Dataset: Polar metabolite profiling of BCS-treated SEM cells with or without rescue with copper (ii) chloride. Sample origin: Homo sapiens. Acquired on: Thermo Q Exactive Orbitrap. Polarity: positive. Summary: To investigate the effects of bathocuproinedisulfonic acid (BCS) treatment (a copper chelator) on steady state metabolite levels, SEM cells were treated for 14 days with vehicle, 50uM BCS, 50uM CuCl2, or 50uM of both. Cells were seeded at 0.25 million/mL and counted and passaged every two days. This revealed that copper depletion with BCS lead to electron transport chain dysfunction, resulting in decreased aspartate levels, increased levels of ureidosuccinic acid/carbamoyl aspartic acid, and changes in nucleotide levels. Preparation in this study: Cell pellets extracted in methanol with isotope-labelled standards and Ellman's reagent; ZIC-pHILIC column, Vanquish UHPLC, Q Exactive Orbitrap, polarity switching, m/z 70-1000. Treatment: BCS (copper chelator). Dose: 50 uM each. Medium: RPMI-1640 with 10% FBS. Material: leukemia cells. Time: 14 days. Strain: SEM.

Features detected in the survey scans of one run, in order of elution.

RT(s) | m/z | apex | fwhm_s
495 | 165.076 | 5.9e5 | 6
495 | 245.077 | 5.8e5 | 15
495 | 305.001 | 5.3e5 | 10
495 | 263.000 | 4.7e5 | 7
495 | 160.060 | 3.8e5 | 16
495 | 450.046 | 3.6e5 | 10
495 | 275.076 | 3.5e5 | 7
495 | 503.051 | 3.4e5 | 9
495 | 283.050 | 3.4e5 | 10
495 | 167.034 | 3.4e5 | 10
495 | 721.050 | 3.3e5 | 10
495 | 259.044 | 3.3e5 | 7
495 | 360.967 | 3.2e5 | 6
495 | 336.072 | 3.1e5 | 12
495 | 554.054 | 3.0e5 | 10
495 | 287.043 | 3.0e5 | 10
495 | 259.092 | 3.0e5 | 16
495 | 315.069 | 2.9e5 | 12
495 | 395.045 | 2.9e5 | 10
495 | 276.071 | 2.9e5 | 19
495 | 213.094 | 2.8e5 | 12
495 | 389.055 | 2.8e5 | 9
495 | 552.059 | 2.8e5 | 7
495 | 140.034 | 2.8e5 | 10
495 | 111.044 | 2.6e5 | 6
495 | 285.071 | 2.2e5 | 13
495 | 79.007 | 2.1e5 | 7
495 | 176.055 | 2.1e5 | 7
495 | 355.063 | 2.1e5 | 10
495 | 605.062 | 2.1e5 | 9
495 | 138.055 | 2.1e5 | 12
495 | 79.450 | 2.0e5 | 7
495 | 184.006 | 2.0e5 | 10
495 | 304.113 | 1.9e5 | 21
495 | 219.057 | 1.9e5 | 22
495 | 254.069 | 1.9e5 | 10
495 | 250.988 | 1.8e5 | 10
495 | 221.042 | 1.8e5 | 6
495 | 139.039 | 1.8e5 | 7
495 | 350.107 | 1.8e5 | 15
495 | 230.006 | 1.7e5 | 6
495 | 296.097 | 1.7e5 | 10
495 | 291.118 | 1.7e5 | 24
495 | 382.999 | 1.6e5 | 6
495 | 194.102 | 1.5e5 | 32
495 | 274.056 | 1.5e5 | 6
495 | 268.103 | 1.5e5 | 13
495 | 158.056 | 1.4e5 | 22
495 | 254.085 | 1.4e5 | 25
495 | 118.065 | 1.4e5 | 13
495 | 112.039 | 1.4e5 | 24
495 | 115.095 | 1.3e5 | 214
495 | 121.028 | 1.3e5 | 46
495 | 154.097 | 1.2e5 | 30
495 | 180.050 | 1.2e5 | 13
495 | 290.087 | 1.2e5 | 16
495 | 139.075 | 1.1e5 | 27
495 | 229.129 | 1.1e5 | 10
496 | 200.056 | 7.5e5 | 7
496 | 190.071 | 7.3e5 | 15
496 | 239.139 | 7.0e5 | 16
496 | 90.055 | 6.9e5 | 10
496 | 202.071 | 6.9e5 | 21
496 | 707.070 | 6.7e5 | 9
496 | 177.043 | 6.6e5 | 10
496 | 393.049 | 6.6e5 | 9
496 | 257.077 | 6.1e5 | 18
496 | 155.034 | 6.0e5 | 7
496 | 442.058 | 5.7e5 | 10
496 | 215.066 | 5.7e5 | 12
496 | 173.044 | 5.7e5 | 7
496 | 278.086 | 5.5e5 | 9
496 | 147.076 | 5.5e5 | 9
496 | 245.066 | 5.1e5 | 9
496 | 208.081 | 5.1e5 | 15
496 | 263.087 | 5.0e5 | 18
496 | 166.071 | 5.0e5 | 25
496 | 340.986 | 4.7e5 | 7
496 | 227.055 | 4.7e5 | 9
496 | 146.045 | 4.5e5 | 7
496 | 262.092 | 4.4e5 | 22
496 | 293.038 | 4.3e5 | 7
496 | 185.044 | 4.2e5 | 12
496 | 191.066 | 4.0e5 | 18
496 | 283.078 | 3.9e5 | 9
496 | 288.055 | 3.7e5 | 6
496 | 353.099 | 3.6e5 | 6
496 | 233.066 | 3.5e5 | 16
496 | 248.076 | 3.5e5 | 13
496 | 181.061 | 3.4e5 | 12
496 | 231.049 | 3.3e5 | 10
496 | 326.088 | 3.3e5 | 6
496 | 194.085 | 3.3e5 | 19
496 | 125.035 | 3.2e5 | 9
496 | 222.097 | 3.1e5 | 38
496 | 209.044 | 3.1e5 | 9
496 | 197.045 | 3.0e5 | 10
496 | 197.056 | 3.0e5 | 15
496 | 215.055 | 3.0e5 | 21
496 | 312.092 | 2.9e5 | 6
